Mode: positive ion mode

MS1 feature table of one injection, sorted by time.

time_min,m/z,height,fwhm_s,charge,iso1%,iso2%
15.09,624.642,9.3e1,8,-,-,-
15.09,366.321,6.2e1,3,-,-,-
15.09,449.393,6.1e1,11,-,-,-
15.09,1244.549,6.0e1,7,-,-,-
15.09,762.200,4.4e1,6,1,53,-
15.09,420.360,4.4e1,17,-,-,-
15.09,690.682,4.2e1,5,-,-,-
15.10,525.515,9.1e1,16,-,-,-
15.10,454.379,8.5e1,6,-,-,-
15.10,475.414,7.3e1,3,-,-,-
15.10,670.261,5.8e1,8,-,-,-
15.10,674.656,5.4e1,16,-,-,-
15.10,568.477,5.2e1,3,-,-,-
15.10,680.201,5.2e1,4,-,-,-
15.10,154.982,4.7e1,3,-,-,-
15.10,313.274,4.1e1,5,-,-,-
15.10,704.684,3.8e1,12,-,-,-
15.11,554.558,1.1e2,18,-,-,-
15.11,568.575,1.1e2,5,-,-,-
15.11,746.558,8.5e1,8,1,54,-
15.11,660.644,8.2e1,6,-,-,-
15.11,659.233,5.3e1,8,-,-,-
15.11,745.498,4.9e1,4,-,-,-
15.11,645.606,4.3e1,11,-,-,-
15.11,174.966,3.9e1,7,-,-,-
15.12,608.606,1.3e2,4,-,-,-
15.12,634.623,1.0e2,10,-,-,-
15.12,465.416,9.7e1,6,-,-,-
15.12,396.345,8.5e1,35,-,-,-
15.12,498.407,8.3e1,2,-,-,-
15.12,790.602,5.5e1,5,-,-,-
15.12,434.374,5.4e1,12,-,-,-
15.12,611.637,4.1e1,9,-,-,-
15.13,556.472,1.2e2,7,-,-,-
15.13,619.603,8.0e1,5,-,-,-
15.13,589.550,7.0e1,4,-,-,-
15.13,165.996,6.8e1,21,-,-,-
15.13,500.426,6.0e1,5,-,-,-
15.13,460.393,5.5e1,8,-,-,-
15.13,499.516,5.0e1,8,-,-,-
